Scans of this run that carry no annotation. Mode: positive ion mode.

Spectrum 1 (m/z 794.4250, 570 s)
   Product m/z      intensity
-----------------------------
      184.0476             17
      591.4141             28
      607.7231             12
      609.4833             33
      653.6630             30
      669.4526             24
      687.3405            109
      741.5066             18
      748.2931             11
      758.3562             24
      759.4104           1000
      760.3517             20
      775.5130             12
      776.6014            135
      777.4111            120
      778.1376             14

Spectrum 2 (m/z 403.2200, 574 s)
   Product m/z      intensity
-----------------------------
      111.0046             15
      129.0016             38
      129.9892             19
      130.9857             14
      183.0677             20
      184.0657             17
      185.0841             16
      201.0829            358
      202.0876            331
      203.0789            349
      256.1455             14
      257.1239             27
      275.1498             18
      311.1349             33
      312.1474             56
      313.1254            172
      329.1599            103
      330.1583            287
      331.1457           1000
      384.2806             14
      385.2037            242
      386.0959             50

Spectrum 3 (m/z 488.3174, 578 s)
   Product m/z      intensity
-----------------------------
      119.1127             70
      133.0070             70
      259.1451            113
      303.2127             65
      321.1549            106
      324.2940             59
      337.0725            111
      377.1633            139
      394.1369            208
      401.1652             69
      411.2898             76
      412.2228             52
      425.2757             68
      442.2163            159
      444.2845             86
      445.2077            179
      452.1096             63
      453.2702            487
      460.2668             55
      470.2376            844
      471.2653           1000
      479.5229            104

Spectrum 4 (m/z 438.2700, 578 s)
   Product m/z      intensity
-----------------------------
      101.8677             48
      107.0481             89
      135.0788            135
      136.0831             83
      181.0311             69
      209.1152            781
      210.1186           1000
      210.1801             57
      211.0733             62
      211.1212            599
      213.0534            100
      232.2119             40
      239.0689             53
      266.7532             43
      288.0203             49
      317.1103             62
      324.1539             46
      333.1128             53
      345.1087            140
      353.1506            107
      389.7465             47

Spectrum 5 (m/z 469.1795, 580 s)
   Product m/z      intensity
-----------------------------
      172.9964             66
      227.0805             27
      245.1301             80
      317.1676             31
      319.0947             52
      335.0864             85
      367.1548            172
      375.1904             39
      382.9203             30
      385.2472             30
      395.2046             42
      397.1704             44
      413.1501            235
      423.2192             40
      433.2159             36
      434.2881             32
      441.2609             36
      450.2791            145
      451.2391            820
      452.2226            121
      460.6649            145
      469.1838           1000

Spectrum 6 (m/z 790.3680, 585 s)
   Product m/z      intensity
-----------------------------
      591.5549             15
      605.5494            453
      606.2540             22
      739.3419           1000
      740.0700             38
      755.3416            297
      772.4961             23
      773.3688            119

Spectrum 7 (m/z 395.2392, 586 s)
   Product m/z      intensity
-----------------------------
       83.0290             50
       85.0266             40
      101.0933             34
      175.0232             52
      201.0242            150
      203.0421             63
      221.0676           1000
      227.0020            195
      228.0388            256
      239.1509             42
      245.0935             32
      261.1116             35
      277.1376            383
      281.1815             31
      295.0938             78
      321.1329             45
      339.1409            392
      347.1894            110
      349.1897             43
      367.1752             39
      377.1603            445
      378.1107            202

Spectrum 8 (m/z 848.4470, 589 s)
   Product m/z      intensity
-----------------------------
      541.2923             20
      559.3555             11
      631.4172             11
      643.3354            141
      669.3163             19
      687.3456             18
      715.3846            385
      741.3742            243
      759.3632            477
      813.3164             51
      831.3910           1000
      832.0878             33

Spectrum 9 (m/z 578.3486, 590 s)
   Product m/z      intensity
-----------------------------
      239.1559             33
      247.1815             13
      265.1936             53
      266.2364             13
      321.2261             12
      347.1442             12
      401.1948            155
      419.2055            137
      442.2346             13
      471.2135             28
      491.2468           1000
      543.2867             37
      560.3008             44
      561.2655            133
      569.4741             11

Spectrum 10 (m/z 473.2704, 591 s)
   Product m/z      intensity
-----------------------------
      119.1122             11
      128.9680             14
      183.0286             42
      201.0755            384
      255.0939            381
      273.1313            497
      327.1791             86
      329.1537             26
      345.2090             17
      383.1390             15
      385.1811             27
      401.2100           1000
      413.1936             12
      417.2409             22
      419.1981             21
      427.2509             12
      429.1754             17
      437.1934             42
      443.3238             12
      455.2415            501
      456.1981             59
      464.4926             20

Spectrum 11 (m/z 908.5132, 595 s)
   Product m/z      intensity
-----------------------------
      282.9548             16
      401.2332             45
      419.2184             19
      529.3466             48
      547.3409             17
      601.3453             89
      619.3698             28
      648.5402             72
      691.4844             12
      729.3627            420
      747.4549            243
      801.4650            713
      818.2963             15
      819.4566            420
      873.5410            132
      891.4985           1000

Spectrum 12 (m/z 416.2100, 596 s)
   Product m/z      intensity
-----------------------------
       91.0558             33
      108.9871             13
      117.0377             15
      119.0214           1000
      120.0364            431
      126.9551             86
      127.9462             25
      133.0139             43
      133.9594             21
      151.0006             24
      247.0262             27
      248.0706             18
      259.0188             19
      260.0985             16
      277.0741             57
      278.0661             55
      279.0710             23
      280.0575             25
      295.0752            195
      296.0747            173
      397.2895             15
      398.1798             30

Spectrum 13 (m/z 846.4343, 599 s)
   Product m/z      intensity
-----------------------------
      415.2399            948
      432.1920            780
      563.4892            134
      586.6488             95
      592.4393             58
      605.4735            104
      647.5828             67
      659.4443             76
      661.6107            859
      712.6440             59
      728.0003             81
      741.4293            544
      745.4429             81
      758.6178             69
      768.5710            109
      784.4945             70
      785.5417             68
      802.5623             75
      811.3256           1000
      827.3544             91
      828.5971            716
      829.5264            223

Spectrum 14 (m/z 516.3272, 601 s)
   Product m/z      intensity
-----------------------------
      229.0198            249
      271.1411             53
      341.2596             36
      382.2296             53
      415.2388            164
      422.3240             36
      440.3055             80
      441.4025             34
      442.2974             52
      453.0376             72
      456.2843             34
      460.2688             68
      470.2879             96
      473.2032             47
      480.2173             43
      481.3014            234
      486.2822             50
      488.1629             34
      498.2896            510
      499.2462           1000
      507.2758            125
      507.9946             93

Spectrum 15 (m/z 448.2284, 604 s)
   Product m/z      intensity
-----------------------------
      113.0191             56
      119.0387             10
      191.1483             17
      239.1021            152
      281.1757             38
      301.1534             28
      309.0898            142
      359.2081             14
      387.3527             15
      402.2036             11
      413.1933             67
      429.2205             21
      430.2615            123
      431.1968           1000
      432.1205             28
      439.3241            402
      440.3156             15

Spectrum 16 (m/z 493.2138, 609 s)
   Product m/z      intensity
-----------------------------
      135.0274             34
      209.0824             45
      235.0532             23
      250.1569            434
      266.1512            565
      267.2179             10
      297.0524             11
      325.1613             60
      327.1809             18
      395.2375             21
      447.3202             13
      457.3437             18
      458.2117             37
      474.4789             14
      475.3090            107
      476.2177           1000
      477.1920             11
      484.3158             21

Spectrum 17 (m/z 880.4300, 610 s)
   Product m/z      intensity
-----------------------------
      447.1777             51
      448.2307            169
      449.2027            291
      450.3994            255
      559.4056             55
      637.3919             53
      665.2274            214
      695.4490            185
      790.3310             82
      793.5129            186
      801.4482             63
      817.4048             47
      820.5596             58
      824.3737             45
      827.3992             75
      836.5476            106
      837.5083             63
      844.5316             70
      845.5161           1000
      850.4950             68
      862.3772            485
      863.4929            525

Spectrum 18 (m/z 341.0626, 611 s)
   Product m/z      intensity
-----------------------------
      148.9758             78
      174.9988             29
      193.0276             21
      235.0591             22
      271.0954             11
      281.1192             13
      285.1014             18
      295.1344             35
      297.0179           1000
      298.1172             15
      305.1773             13
      313.1414             15
      323.1546            113
      324.1561             12
      341.0605            542

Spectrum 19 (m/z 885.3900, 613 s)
   Product m/z      intensity
-----------------------------
      282.9345             96
      341.2792             11
      453.1802            665
      454.1755           1000
      455.1927            694
      603.5740             55
      624.5090             19
      625.5663            181
      643.7072             14
      734.3091             15
      749.5121             22
      825.6198             25
      850.5145             28
      867.4555             63
      868.4940             48

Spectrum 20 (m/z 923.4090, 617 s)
   Product m/z      intensity
-----------------------------
      448.2385             82
      623.4708             63
      627.5424            107
      663.6210            499
      681.5442             89
      715.4038             61
      760.5772            116
      769.2369             79
      773.5349            200
      834.8456             54
      837.3889             59
      849.4493             60
      863.6743             77
      867.3806            108
      879.4260             90
      887.4316            146
      888.5353            142
      893.6478             61
      903.5178            112
      905.4632           1000
      906.5520            408
      908.2711             64

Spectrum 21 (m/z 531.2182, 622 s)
   Product m/z      intensity
-----------------------------
      270.2721             93
      271.2846             36
      355.1956             29
      358.3787             48
      425.2813             33
      437.1738             50
      441.0089             85
      459.0354             29
      471.2672            130
      485.2380             65
      487.3839             27
      495.2881             47
      496.3280             61
      499.3242             24
      501.2484            355
      503.2823             29
      512.4597             70
      513.2656           1000
      514.2491            250
      521.6676             30
      522.3027             27
      522.9090             36

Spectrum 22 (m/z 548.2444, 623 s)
   Product m/z      intensity
-----------------------------
      173.0502             17
      191.0179             92
      259.1999             12
      309.0973             12
      323.1221             21
      363.1416             47
      381.1644             44
      415.1728             17
      423.1434             36
      437.1590             13
      441.2192             53
      495.3176             15
      497.3318             14
      499.2030             20
      502.3079             15
      504.2848             12
      512.6014             37
      513.2411           1000
      530.3378            120
      531.2871            320
      532.0110             13
      539.5067             24

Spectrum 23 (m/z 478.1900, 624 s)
   Product m/z      intensity
-----------------------------
      119.0283            528
      120.0289            296
      209.0255             67
      251.0983            133
      252.1053             72
      253.1097            136
      269.0992            107
      279.0732             75
      281.0815            107
      328.1959             77
      357.1931             87
      358.1129            111
      378.1794             95
      405.1216            122
      415.1874            221
      430.1647             64
      432.2049            782
      443.3195            121
      459.4825             73
      460.2303            630
      461.2091            807
      470.0193           1000

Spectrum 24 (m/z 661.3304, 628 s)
   Product m/z      intensity
-----------------------------
      199.1355            103
      353.1406             81
      361.1879             46
      424.9726             48
      493.2408            263
      527.2974             51
      555.2947             57
      563.3760             50
      569.0372             97
      601.4334             69
      605.3900             59
      608.0419             77
      615.3724             82
      617.3932             57
      625.3736            114
      626.3774            318
      630.9860            170
      642.6399             63
      643.4194            727
      644.4323            743
      652.1150             47
      653.0841           1000

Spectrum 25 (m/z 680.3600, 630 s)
   Product m/z      intensity
-----------------------------
      184.1447             39
      331.3568             29
      415.2672             27
      481.3136             36
      495.3655            110
      546.3386             29
      569.0399             39
      574.3762             39
      607.3704             47
      617.4481             27
      634.4330             86
      635.5196             50
      636.4506             34
      644.5478             29
      645.4525            292
      650.3640             32
      661.3885             55
      662.3856            576
      663.4168           1000
      664.4061             28
      671.9987             77
      680.3650            299

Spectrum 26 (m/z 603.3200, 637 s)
   Product m/z      intensity
-----------------------------
      183.0649             18
      201.0839            126
      202.0900             79
      203.0829             49
      329.1450             57
      330.1428             72
      331.1419             71
      384.2303             33
      385.2112             43
      401.2173            117
      402.2163            234
      403.2287            340
      421.2356             22
      457.2504             17
      475.3584             23
      512.2838             25
      513.2891             93
      529.3115             53
      530.3234            228
      531.2912           1000
      567.3218             29
      585.3363            307

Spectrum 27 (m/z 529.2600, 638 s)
   Product m/z      intensity
-----------------------------
      183.0728             11
      201.0754            197
      311.1206             45
      329.1177            296
      347.1497             16
      383.2030             46
      401.2004           1000
      419.1895             58
      467.2407             12
      511.2579            327
      520.8135             12

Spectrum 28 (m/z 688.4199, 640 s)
   Product m/z      intensity
-----------------------------
      217.1336             54
      233.2749             39
      343.2971             33
      344.3209             46
      345.2657             45
      349.2421             34
      450.3861             32
      497.2883             50
      503.2867             58
      553.3860             58
      569.3495             65
      571.3484             44
      601.3317             91
      603.3300             30
      627.4451             59
      628.4970             38
      642.4323             40
      644.4998             53
      653.3478            327
      670.3239            318
      671.4621           1000
      672.2120             29

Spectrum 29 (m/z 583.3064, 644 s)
   Product m/z      intensity
-----------------------------
      165.0319            220
      183.0309            152
      201.0603            172
      237.1095             28
      255.0906            138
      293.1932             36
      311.1104             44
      329.1192            222
      347.1448             43
      365.1812            147
      383.1725            407
      401.2002            902
      419.1890             40
      437.2242            109
      455.2359            352
      469.1542             34
      473.2341             80
      493.2305            105
      511.2411            266
      529.2444            503
      547.2979            176
      565.2870           1000

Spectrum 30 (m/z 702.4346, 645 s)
   Product m/z      intensity
-----------------------------
      184.0760            240
      273.1774             70
      363.2011             49
      364.2489             50
      437.9688             50
      517.3672            102
      583.3729            100
      593.4380             49
      595.4169             53
      602.4398            107
      611.3746            127
      613.3422             52
      630.4220             48
      642.3712             63
      646.3599             48
      649.4828             70
      656.3323             58
      666.4639             55
      667.4225            461
      684.5394            601
      685.4181           1000
      693.5352             81

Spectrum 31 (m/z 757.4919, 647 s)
   Product m/z      intensity
-----------------------------
      233.2180             58
      259.2149             94
      269.1895             70
      326.1668             63
      343.2197           1000
      433.3528             48
      437.2375            535
      440.9395             50
      479.2026             50
      489.3156             63
      574.3638             52
      603.8444            132
      617.9892             47
      623.3289             92
      680.6941             57
      681.3557             68
      685.4368             52
      691.6208             51
      722.4408             58
      725.2857             55
      739.4219            243
      740.4968            403

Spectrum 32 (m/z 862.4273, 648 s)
   Product m/z      intensity
-----------------------------
      283.0344            108
      365.2873             86
      372.3360             96
      417.3020            122
      447.2294            206
      448.3262            258
      460.3407            134
      461.2570            188
      503.3309            125
      505.2650            122
      548.4686             96
      602.5284             89
      651.5569            702
      677.6608           1000
      725.1005             91
      728.1232             90
      775.5377            124
      802.6196            277
      819.3546            131
      827.4462            718
      844.5313            941
      845.4841            918

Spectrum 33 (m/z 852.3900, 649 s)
   Product m/z      intensity
-----------------------------
      437.1799           1000
      438.1855            946
      553.3730             16
      652.5370             23
      653.5812            111
      667.5425             25
      817.4344             47
      833.5748             10
      834.4269             38
      835.5325             28

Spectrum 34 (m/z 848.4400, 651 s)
   Product m/z      intensity
-----------------------------
      297.3560             52
      402.4699             78
      415.2367            633
      416.3040            429
      417.1972            640
      432.2451            460
      433.2209           1000
      434.2410            523
      533.3045             61
      596.2742             67
      649.6228             92
      663.5668             59
      667.7267             56
      683.2792             52
      747.5540            238
      751.6259             95
      786.1487             75
      792.1877             64
      818.2473             59
      829.5135            113
      830.6274            191
      831.5334            214

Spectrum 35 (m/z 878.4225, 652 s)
   Product m/z      intensity
-----------------------------
      385.0828             68
      447.2330            147
      448.2413            170
      463.2261             83
      545.3116             87
      553.3303             68
      577.6090           1000
      603.6398             59
      657.6517             62
      679.4745             71
      693.5142            191
      744.3884            145
      815.4752            125
      818.3370             81
      825.4331            115
      832.5063             71
      834.5781             93
      843.5051            535
      860.4462            485
      861.4061            755
      862.2234            142
      870.0986             57

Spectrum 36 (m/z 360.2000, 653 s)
   Product m/z      intensity
-----------------------------
      135.0892             13
      161.0363             29
      162.0348             29
      163.0538             15
      173.1201             21
      174.0414             22
      175.0956             13
      191.0537            638
      192.0622           1000
      193.0553            845
      194.0910             11
      316.2192             23
      325.1319             35
      342.2291             10

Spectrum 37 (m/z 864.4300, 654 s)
   Product m/z      intensity
-----------------------------
      257.3148             19
      265.1693             32
      301.2944             24
      309.3286             17
      441.1879             19
      529.3915             17
      601.2803             18
      653.5273            134
      671.4619             14
      679.4708            153
      757.4095             25
      759.4023             32
      763.5369             25
      775.4720             19
      803.6404             25
      808.3922             14
      811.5458             15
      828.9382             27
      829.6160             60
      846.5012             95
      847.6138           1000
      864.4352             94

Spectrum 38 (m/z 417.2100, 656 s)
   Product m/z      intensity
-----------------------------
       91.0522             34
       92.0926             19
      119.0331           1000
      120.0234            714
      121.0125            208
      126.9654             74
      127.9583             43
      129.0339             30
      132.9838             49
      133.9952             36
      151.0658             17
      248.0609             20
      249.0422             27
      261.0356             19
      278.0529             58
      279.0626             88
      280.1158             20
      281.0623             42
      295.0767             43
      296.0927            187
      297.0720            291
      399.1477             32

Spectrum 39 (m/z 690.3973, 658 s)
   Product m/z      intensity
-----------------------------
      383.1833             15
      401.1759             90
      455.2342             11
      473.2478             66
      529.2668             71
      565.3079             10
      583.3098            614
      583.9454             31
      601.2935           1000
      601.9423             45
      655.3619             87
      672.5273             74
      673.3771            807
      674.0229             40
      690.4008             23

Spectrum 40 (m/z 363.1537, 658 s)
   Product m/z      intensity
-----------------------------
      195.0670             53
      235.1040             67
      241.1103            108
      247.1039             72
      249.1570            101
      250.9818             56
      263.1058            196
      289.2631             96
      292.2258             73
      293.1529            152
      300.2145            188
      303.0584             89
      307.0755            936
      317.1523            165
      319.2404             82
      327.0992            158
      331.1479             75
      333.2741             95
      335.2308             83
      344.3073             91
      345.1855           1000
      346.2567            129

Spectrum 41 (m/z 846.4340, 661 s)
   Product m/z      intensity
-----------------------------
      235.9711             19
      277.0998             41
      281.3380             55
      369.1248             19
      393.3195             33
      413.8250             97
      415.2463           1000
      416.0630             34
      432.1747            674
      470.3054             26
      516.3072             23
      531.3209             34
      611.6507             23
      627.3336             37
      675.5841             80
      726.2697             85
      745.6294             45
      764.4172             58
      811.5229            138
      827.6663             35
      828.4995            179
      829.5937             31

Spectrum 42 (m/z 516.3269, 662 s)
   Product m/z      intensity
-----------------------------
      191.0959             26
      264.0859             17
      290.0252             42
      328.2267             25
      349.2402             30
      373.3122             17
      375.2762             19
      403.3330             20
      415.2910             42
      428.1876             49
      429.1462             70
      430.1172            206
      460.2780             21
      470.2509             19
      471.2921             31
      472.3079             37
      473.2302             21
      481.1990            106
      486.3408             27
      498.2951            223
      499.2657           1000
      500.3996             17

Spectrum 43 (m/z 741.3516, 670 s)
   Product m/z      intensity
-----------------------------
      201.0301             64
      323.1154             53
      329.1308             40
      341.1029             39
      401.1969            114
      419.2259             34
      451.1635            130
      469.1873             38
      523.2543             65
      535.2706             30
      541.2640            301
      595.3301             29
      607.3027             77
      625.3300             24
      643.3517             28
      651.2908           1000
      651.9293             43
      669.3095            563
      697.3858            240
      705.3691             67
      706.2790             68
      723.3386            262

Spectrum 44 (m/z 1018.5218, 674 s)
   Product m/z      intensity
-----------------------------
      403.2480            120
      414.0942            165
      530.1755            115
      566.4554            121
      583.5604            162
      585.2280            132
      694.6050            114
      783.4014            124
      805.6581            126
      809.5120            157
      872.6010            192
      911.7505            170
      960.6458            142
      962.3790            326
      965.5959            203
      970.4556            129
      974.6392            121
      978.3351            158
      983.6792           1000
     1000.7097            389
     1001.6042            766
     1009.3692            280

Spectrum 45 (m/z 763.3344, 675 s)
   Product m/z      intensity
-----------------------------
      184.0948             67
      493.2182             54
      577.5389            185
      578.5341           1000
      727.4902             49
      728.4365            149
      745.4496            232
      746.4075            558
      755.0094             81

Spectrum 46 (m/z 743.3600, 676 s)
   Product m/z      intensity
-----------------------------
      201.0218             47
      401.2700             36
      402.1484             52
      403.2040             53
      452.1702             50
      453.2305             54
      525.3461             50
      541.3182             43
      542.2755             99
      543.2546            197
      609.3015             74
      645.3538             30
      651.3209             39
      652.3116            200
      653.3139           1000
      670.3326             84
      671.3201            527
      699.3934            259
      707.4124             72
      708.3239             43
      725.3538            320
      726.4418             41

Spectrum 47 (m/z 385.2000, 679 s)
   Product m/z      intensity
-----------------------------
       91.0359             10
       97.0243             14
      119.0284           1000
      132.9967             39
      148.9478             10
      150.9982             45
      217.0432             11
      247.0571             15
      249.0663             21
      265.0475            111
      297.0788             10
      303.0762             13
      315.1330             28
      329.1122             14
      339.1566             16
      341.0503             34
      349.1915             22
      366.2654             27
      367.1834            118

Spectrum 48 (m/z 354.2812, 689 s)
   Product m/z      intensity
-----------------------------
      103.0641           1000
      119.0592             11
      175.0825            806
      266.9832             15
      337.1732            498

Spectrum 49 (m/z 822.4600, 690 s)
   Product m/z      intensity
-----------------------------
      605.3845             13
      731.5084             11
      732.4219             22
      733.3980             77
      787.5360             23
      804.4687            214
      805.4952           1000
      806.4063             23

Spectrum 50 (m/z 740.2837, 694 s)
   Product m/z      intensity
-----------------------------
      210.8719             21
      265.2354             41
      303.2924             34
      475.3086             22
      555.5453             20
      599.5007            105
      603.5787             48
      626.3162             36
      642.6826             25
      647.4225             21
      649.3690             21
      675.7989             21
      680.5208             23
      681.5062             20
      687.3505             27
      697.5104             20
      704.0353             30
      705.2748           1000
      710.0595             43
      722.4295            172
      723.3072            476
      731.5121             54

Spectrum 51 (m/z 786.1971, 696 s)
   Product m/z      intensity
-----------------------------
      133.0848             34
      149.0220             89
      166.0860             10
      177.1098             12
      184.0718            421
      185.0766             11
      193.0479           1000
      207.9960             41
      227.1986            121
      228.2016             18
      341.0638             29
      359.0768             14
      385.0884            283
      426.9593             11
      764.8947             12
      769.1698            179

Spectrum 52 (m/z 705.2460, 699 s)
   Product m/z      intensity
-----------------------------
      184.0125            807
      185.0011             79
      186.0192             16
      192.9780             37
      235.0362             22
      237.0104             30
      279.1611             16
      291.1210             21
      385.1862             48
      427.1411             42
      471.2251             43
      533.1483             60
      575.2547             30
      619.2138           1000
      659.4177             17
      661.3360             67
      670.3595             34
      679.2737             40
      679.9283             22
      686.8203             73
      687.5430            184
      688.4188             45

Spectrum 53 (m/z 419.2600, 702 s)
   Product m/z      intensity
-----------------------------
      173.0819             12
      191.0680            179
      192.0569            163
      192.7803             11
      209.0903            327
      210.0953            319
      233.1689             12
      234.0948             15
      251.1333            660
      252.1104           1000
      252.8436             50
      341.1428             60
      342.1597            308
      360.2304             38
      363.1603             56
      383.2327             49
      384.2162            308
      401.1975             46
      402.2009            351
      402.9961             11

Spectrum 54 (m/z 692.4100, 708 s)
   Product m/z      intensity
-----------------------------
      184.0540             36
      255.0941             53
      256.0803             40
      273.1545             52
      274.1352             54
      401.1939             37
      402.1803             43
      403.1585             55
      456.3082             35
      457.2352             63
      474.2890             63
      475.2687            135
      531.3109             31
      602.3494            115
      603.3211            510
      620.4077             29
      621.3417            104
      656.6090             51
      657.3801           1000
      658.0856             45
      674.5090            135
      675.3926            901

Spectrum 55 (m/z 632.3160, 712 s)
   Product m/z      intensity
-----------------------------
      134.9838             96
      237.0768             31
      341.3044             47
      342.3036             21
      347.2808             16
      419.2034            141
      447.2166             51
      453.1546             14
      503.2555             34
      519.1293             15
      520.2729             26
      521.2585           1000
      521.8786             33
      545.3362             17
      571.1523            226
      571.9066             66
      596.7015             22
      597.3347            335
      614.5879             84
      615.3977             61
      623.2038            380
      623.9205             70

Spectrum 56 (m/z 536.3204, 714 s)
   Product m/z      intensity
-----------------------------
      281.0104             71
      335.0851             26
      336.1249             24
      407.2595             13
      408.2560             19
      425.1494             14
      445.1298             22
      462.0901             14
      463.2168             20
      480.2448             31
      490.2228             20
      492.3249             12
      499.4378             15
      501.2439           1000
      503.0965            129
      517.2823             61
      518.4434            225
      519.1828            470
      520.3323             32
      520.9708             38
      527.0812             28
      527.9373             43

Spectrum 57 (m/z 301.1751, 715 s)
   Product m/z      intensity
-----------------------------
      109.0605             46
      123.0780             40
      173.1182             38
      193.1709             62
      213.1266             60
      215.1264             43
      217.0949             83
      227.1473             41
      231.0918             80
      240.1665            115
      241.1712            106
      243.1052             43
      245.1154            170
      255.1541            295
      257.1805             52
      259.1304             96
      265.1628             61
      269.0047             36
      273.1604            321
      282.1760             43
      283.1438           1000
      284.0877             36

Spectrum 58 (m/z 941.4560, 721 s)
   Product m/z      intensity
-----------------------------
      323.1188             68
      401.2073            132
      451.1685             78
      523.2458             50
      529.2608            101
      541.2586            149
      601.3478            163
      651.2939            221
      669.3025             85
      723.3795            102
      735.4216             54
      741.3656            188
      807.4570            170
      825.5489             30
      833.4958             33
      843.5548             35
      851.4133           1000
      852.0664             41
      869.4398            400
      897.4988            387
      905.4913             68
      923.4786            276

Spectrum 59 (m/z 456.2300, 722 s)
   Product m/z      intensity
-----------------------------
      133.0049             17
      209.0464             28
      229.0029             18
      255.1275             15
      256.1626             14
      321.1437             26
      322.1784             55
      337.2577             14
      358.3835             20
      376.2457             15
      382.2104             16
      386.1663             16
      397.1552             19
      400.2131             16
      409.1981            120
      410.1995            129
      412.2177            415
      421.2912             19
      437.3467             17
      438.4581            182
      439.2116           1000
      447.2514             26

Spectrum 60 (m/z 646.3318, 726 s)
   Product m/z      intensity
-----------------------------
      134.9961             89
      251.0895             13
      273.0880             26
      328.2874             24
      401.1944             16
      419.2148            121
      428.3792            140
      473.2932             26
      495.1935             23
      528.4717            144
      535.2582           1000
      535.8646             34
      601.3797             11
      611.2759            243
      628.5477            347
      629.3909             67

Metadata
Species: Homo sapiens
Instrument: LTQ Orbitrap Velos
Preparation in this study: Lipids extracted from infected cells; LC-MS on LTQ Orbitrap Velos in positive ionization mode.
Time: 24 h post-infection
Material: cells
Method: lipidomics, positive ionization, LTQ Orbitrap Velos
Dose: MOI 5
Strain: 2B4
Treatment: icSARS-CoV delta ORF6 mutant infection
Data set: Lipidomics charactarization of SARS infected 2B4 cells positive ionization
